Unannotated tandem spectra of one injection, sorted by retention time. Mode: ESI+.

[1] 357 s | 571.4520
mass = [133.0834, 177.1115, 207.0567, 265.0768, 303.1244, 314.1755, 318.9128, 323.0386, 331.0291, 344.7877, 395.0994, 401.7446, 435.7770, 448.7494, 449.0816, 451.7918, 465.2785, 477.9283, 484.4272, 545.1681, 553.3879, 554.0208]
abundance = [40, 29, 29, 56, 23, 35, 38, 38, 100, 27, 25, 50, 36, 26, 46, 71, 58, 49, 25, 27, 29, 25]

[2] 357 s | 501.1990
mass = [179.9246, 207.0740, 242.9188, 253.8093, 264.1097, 287.8026, 332.0557, 346.8697, 369.0948, 376.7002, 378.6968, 378.7110, 380.1700, 380.6970, 380.7110, 420.1351, 421.2262, 422.7782, 459.3510, 461.3312, 462.3321, 501.1935]
abundance = [3, 2, 3, 18, 3, 4, 4, 6, 7, 3, 5, 9, 4, 5, 2, 7, 3, 8, 3, 7, 3, 100]

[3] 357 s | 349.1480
mass = [81.0715, 133.8741, 184.0136, 193.9676, 199.0340, 207.9055, 209.8755, 210.1073, 219.8654, 221.8569, 234.0383, 237.0702, 252.8715, 258.8030, 262.8778, 263.1058, 265.8640, 267.8572, 269.0552, 288.1941, 307.1547, 334.0314]
abundance = [14, 13, 11, 12, 12, 26, 14, 10, 14, 100, 32, 12, 18, 10, 13, 11, 18, 16, 16, 15, 25, 19]

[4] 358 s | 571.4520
mass = [87.0471, 89.0609, 95.0853, 133.0856, 162.0373, 306.3522, 309.0930, 330.0579, 362.3905, 372.8102, 376.7085, 378.9638, 429.2551, 446.7481, 490.8486, 499.3630, 502.3479, 503.1952, 527.2057, 527.2377, 532.8244, 553.5175]
abundance = [35, 32, 64, 83, 27, 32, 23, 55, 33, 27, 26, 30, 28, 23, 100, 40, 31, 30, 35, 24, 35, 24]

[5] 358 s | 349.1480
mass = [133.8782, 147.8586, 177.8656, 185.0471, 188.1191, 210.1144, 215.2502, 219.8589, 221.8619, 232.8066, 235.1529, 237.8722, 258.0981, 267.8512, 293.9011, 306.7829, 310.1767, 311.1802, 318.0786, 326.6635, 331.1632, 333.2790]
abundance = [26, 88, 57, 31, 24, 52, 30, 80, 82, 59, 100, 36, 49, 95, 30, 48, 30, 29, 26, 25, 29, 42]

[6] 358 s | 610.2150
mass = [73.0480, 147.0661, 207.0299, 221.0814, 222.0880, 267.0001, 268.0009, 281.0516, 282.0483, 283.0498, 306.0691, 326.9678, 355.0706, 356.0723, 357.0688, 400.9829, 401.9717, 415.0336, 416.0329, 417.0318, 448.6520, 489.0548]
abundance = [6, 7, 4, 42, 7, 32, 18, 25, 9, 6, 3, 5, 100, 32, 25, 18, 4, 6, 5, 3, 3, 3]

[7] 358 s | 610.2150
mass = [73.0472, 147.0664, 207.0284, 221.0852, 222.0824, 255.7188, 266.9996, 267.9998, 268.9975, 281.0378, 281.0515, 282.0534, 283.0477, 283.0605, 326.9667, 355.0689, 356.0686, 357.0682, 358.0664, 400.9865, 415.0385, 489.0563]
abundance = [7, 3, 5, 27, 4, 3, 30, 9, 8, 5, 19, 6, 4, 4, 4, 100, 31, 19, 6, 10, 11, 3]

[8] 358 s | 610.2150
mass = [73.0468, 147.0623, 221.0840, 222.0860, 223.0859, 267.0008, 267.9993, 268.9947, 281.0497, 282.0496, 283.0521, 355.0704, 356.0695, 357.0678, 358.0596, 400.9829, 401.2208, 401.9821, 415.0396, 416.0310, 489.6611, 578.1258]
abundance = [2, 3, 30, 8, 2, 24, 7, 3, 39, 8, 5, 100, 33, 19, 5, 12, 2, 4, 7, 4, 4, 3]

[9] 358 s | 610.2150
mass = [73.0486, 147.0681, 207.0349, 221.0847, 222.0833, 266.9889, 267.0052, 268.0026, 268.9976, 281.0518, 282.0504, 326.9619, 355.0709, 356.0723, 357.0600, 357.0769, 358.0721, 400.9832, 402.9782, 415.0408, 416.0354, 417.0351]
abundance = [6, 6, 4, 26, 9, 17, 14, 7, 5, 31, 14, 4, 100, 47, 9, 15, 4, 15, 6, 10, 6, 3]

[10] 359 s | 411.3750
mass = [66.9109, 70.9061, 72.9533, 149.1323, 163.1497, 210.1169, 246.9713, 259.2029, 268.1596, 268.3135, 270.1326, 284.8022, 329.1420, 332.0685, 360.1577, 367.1117, 369.3931, 394.0454, 394.4000, 395.3169, 396.4175]
abundance = [34, 35, 60, 54, 96, 40, 35, 36, 72, 69, 35, 32, 100, 35, 57, 36, 60, 43, 59, 31, 46]

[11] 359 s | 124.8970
mass = [83.0610, 109.9704]
abundance = [100, 67]

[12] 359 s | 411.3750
mass = [81.0682, 89.0616, 95.0916, 109.1053, 123.1224, 136.1248, 137.1379, 149.1391, 163.1535, 168.0636, 171.9886, 191.1667, 199.8686, 242.7865, 246.9076, 253.1825, 258.9724, 284.8647, 329.1385, 371.1639, 377.2233, 411.3789]
abundance = [17, 11, 48, 21, 23, 16, 11, 24, 18, 27, 12, 100, 18, 18, 39, 12, 13, 12, 13, 14, 25, 48]

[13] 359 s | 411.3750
mass = [107.0886, 109.1032, 137.1309, 139.0345, 163.1494, 176.9652, 183.0359, 189.0225, 191.1720, 191.1864, 196.8874, 232.1125, 238.9104, 259.0458, 269.2290, 309.9194, 311.1216, 328.9168, 328.9565, 365.0422, 371.1567, 395.3688]
abundance = [50, 35, 30, 64, 100, 32, 29, 35, 60, 75, 45, 32, 28, 28, 50, 29, 26, 61, 26, 27, 31, 51]

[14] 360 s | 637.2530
mass = [105.1183, 109.0527, 111.0788, 133.0899, 194.2236, 197.2016, 207.9783, 223.1446, 269.3159, 289.7787, 341.8596, 342.3123, 343.8056, 365.8882, 383.8064, 401.1811, 440.0033, 442.7662, 446.9616, 511.4786, 542.4297, 586.8044]
abundance = [29, 23, 24, 30, 24, 27, 100, 67, 43, 33, 51, 25, 30, 30, 56, 46, 25, 26, 27, 24, 32, 24]

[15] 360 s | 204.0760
mass = [78.9294, 97.9537, 98.9634, 103.0147, 107.0486, 108.9603, 115.9641, 123.9840, 124.0203, 124.9661, 125.9606, 125.9721, 133.0984, 162.0026, 162.0180, 163.0919, 163.1304, 166.0090, 174.1177, 187.0813, 188.1095, 189.1092]
abundance = [8, 13, 29, 10, 11, 7, 40, 7, 6, 59, 8, 14, 19, 6, 17, 100, 6, 11, 11, 7, 11, 17]

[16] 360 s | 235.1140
mass = [92.9652, 94.9666, 110.9736, 111.0654, 113.9430, 122.9358, 123.0487, 153.9697, 155.9941, 177.1564, 179.1071, 180.1124, 181.1808, 192.9993, 195.9283, 196.9391, 197.9238, 198.0762, 198.1526, 215.9380, 217.0440, 221.0852]
abundance = [7, 5, 6, 7, 16, 12, 9, 10, 7, 6, 100, 16, 8, 6, 78, 5, 20, 7, 5, 5, 4, 5]

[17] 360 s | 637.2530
mass = [71.0853, 281.0518, 284.0344, 338.6753, 373.8453, 393.7034, 420.9157, 460.1462, 465.3443, 465.6974, 465.7809, 465.8698, 475.3059, 483.3539, 517.6691, 536.9675, 541.3058, 556.0404, 591.2373, 600.1173, 603.9208, 629.5656]
abundance = [19, 20, 37, 20, 18, 15, 19, 32, 21, 100, 48, 30, 22, 18, 39, 22, 15, 17, 22, 30, 17, 20]

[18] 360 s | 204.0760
mass = [81.0327, 84.9446, 97.9500, 98.9626, 115.9659, 121.9731, 122.9556, 122.9720, 123.9619, 124.9653, 125.0244, 135.1096, 139.0493, 143.0497, 161.1292, 165.1148, 165.9992, 166.0921, 167.9256, 178.1055, 188.0965, 189.1173]
abundance = [12, 17, 16, 22, 35, 9, 20, 22, 10, 100, 16, 19, 34, 12, 10, 20, 16, 23, 14, 19, 12, 11]

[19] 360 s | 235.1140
mass = [92.9698, 113.9405, 123.0468, 136.0046, 136.0878, 137.9228, 150.0642, 155.9473, 160.9780, 164.0713, 166.9657, 167.9869, 172.0129, 176.1509, 179.0700, 179.1062, 193.0005, 194.9540, 195.0029, 195.9314, 196.9228, 197.9262]
abundance = [13, 15, 8, 6, 12, 12, 8, 8, 5, 6, 7, 6, 6, 7, 5, 87, 7, 8, 16, 100, 10, 40]

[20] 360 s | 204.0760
mass = [80.9283, 83.0594, 84.9578, 97.9532, 98.9628, 101.9539, 115.9599, 121.9542, 121.9683, 122.9796, 123.9853, 124.0899, 124.9656, 134.1092, 140.9779, 148.0882, 149.1319, 163.9981, 164.0652, 165.9884, 166.0905, 190.1127]
abundance = [9, 15, 28, 13, 33, 19, 17, 15, 34, 10, 9, 11, 100, 10, 11, 11, 18, 10, 13, 27, 14, 15]

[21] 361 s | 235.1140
mass = [113.9404, 123.0515, 124.9285, 128.9618, 137.9323, 154.9588, 155.9714, 164.1110, 169.0934, 175.9216, 179.1060, 180.1097, 194.0058, 194.9962, 195.0827, 195.9036, 195.9298, 196.9564, 196.9968, 197.9290, 202.1271, 219.1417]
abundance = [17, 6, 6, 6, 5, 5, 6, 5, 6, 5, 52, 8, 5, 21, 14, 6, 100, 7, 5, 31, 6, 15]

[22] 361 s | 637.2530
mass = [58.0407, 89.0598, 133.0849, 146.0918, 159.0845, 177.1114, 304.8813, 310.1025, 320.2279, 366.1773, 435.0652, 459.1724, 478.4248, 493.3189, 494.0539, 512.6508, 515.6053, 593.3211, 615.8544, 622.9063, 626.8354, 637.2471]
abundance = [14, 25, 33, 33, 14, 16, 22, 22, 33, 26, 15, 21, 19, 42, 15, 24, 24, 27, 30, 35, 19, 100]

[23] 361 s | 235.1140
mass = [57.0723, 83.9302, 108.9623, 113.9398, 122.9348, 131.9711, 167.1163, 168.0117, 174.9225, 177.0081, 179.0440, 179.0938, 179.1072, 194.1965, 195.0072, 195.9075, 195.9332, 196.0806, 197.9300, 211.2258, 213.9250, 213.9382]
abundance = [4, 5, 4, 4, 15, 4, 4, 7, 4, 3, 4, 15, 9, 10, 4, 3, 100, 8, 23, 3, 5, 5]

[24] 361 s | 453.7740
mass = [103.0330, 155.0715, 173.0828, 181.9277, 193.0506, 228.0561, 235.0720, 237.0713, 330.8159, 354.7918, 369.9905, 371.0065, 371.1577, 388.9705, 411.0211, 413.2545, 415.2358, 421.1161, 434.3622, 436.2375, 437.3372, 448.2945]
abundance = [20, 20, 18, 17, 38, 18, 70, 18, 23, 17, 100, 17, 70, 29, 16, 33, 28, 18, 25, 20, 21, 22]

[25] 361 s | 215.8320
mass = [111.0420, 133.1022, 133.9306, 134.9295, 135.9274, 135.9878, 136.9910, 137.9279, 137.9847, 141.0065, 147.0529, 153.9384, 158.0703, 163.1275, 173.0548, 176.1016, 180.9025, 191.1065, 198.0935, 201.0356, 201.0505, 203.1369]
abundance = [19, 9, 97, 6, 61, 10, 6, 15, 11, 6, 6, 14, 6, 12, 12, 10, 10, 15, 100, 8, 19, 7]

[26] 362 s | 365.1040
mass = [69.0711, 153.0688, 165.9904, 177.0146, 183.1168, 203.0726, 210.8421, 213.0476, 220.1291, 239.1634, 241.1491, 246.0886, 247.2408, 322.2897, 326.0540, 326.3359, 326.9647, 327.0780, 327.1328, 328.0764, 340.8530, 350.1885]
abundance = [4, 4, 4, 7, 5, 6, 8, 4, 4, 14, 4, 3, 4, 12, 4, 24, 14, 100, 3, 8, 6, 20]

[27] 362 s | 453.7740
mass = [95.0841, 125.0991, 155.0709, 217.1080, 237.0725, 255.0848, 262.1385, 283.7918, 290.9442, 312.7607, 318.0826, 356.9182, 365.1342, 371.1412, 371.1630, 372.1654, 374.9694, 411.1593, 412.1600, 413.2652, 435.2386, 441.1163]
abundance = [25, 36, 88, 25, 64, 26, 52, 32, 100, 36, 25, 29, 25, 28, 27, 28, 27, 33, 29, 40, 42, 32]

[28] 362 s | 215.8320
mass = [92.9034, 96.9607, 100.9607, 128.0528, 133.1005, 133.9307, 133.9565, 134.9351, 135.9203, 135.9295, 135.9675, 136.9913, 143.0561, 159.1286, 160.9768, 174.1073, 175.0727, 176.0698, 179.0319, 200.0752, 202.0990, 203.1478]
abundance = [10, 6, 8, 7, 8, 100, 9, 17, 12, 47, 7, 8, 6, 6, 7, 27, 6, 17, 6, 12, 6, 14]

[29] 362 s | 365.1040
mass = [89.0591, 191.1443, 197.0573, 212.9802, 219.0646, 239.9937, 245.8408, 255.2191, 258.9375, 286.7992, 291.8931, 301.0731, 326.9647, 327.0789, 327.3381, 328.0931, 328.1107, 336.2148, 346.2751, 347.1508, 347.1653, 365.1043]
abundance = [10, 8, 9, 6, 6, 6, 7, 11, 9, 6, 6, 10, 22, 100, 6, 8, 6, 12, 9, 12, 5, 6]

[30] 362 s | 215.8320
mass = [83.0821, 91.8985, 91.9432, 96.9600, 98.9601, 112.0515, 133.9302, 133.9544, 134.0947, 135.9238, 136.9231, 137.9291, 141.0098, 142.0719, 149.1359, 155.0023, 155.0784, 163.1470, 175.1152, 201.0458, 203.1471, 214.2546]
abundance = [20, 30, 13, 36, 65, 26, 100, 12, 60, 86, 34, 15, 46, 13, 17, 14, 16, 43, 19, 24, 21, 20]

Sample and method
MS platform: Xevo TQ MS
Run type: blank
Data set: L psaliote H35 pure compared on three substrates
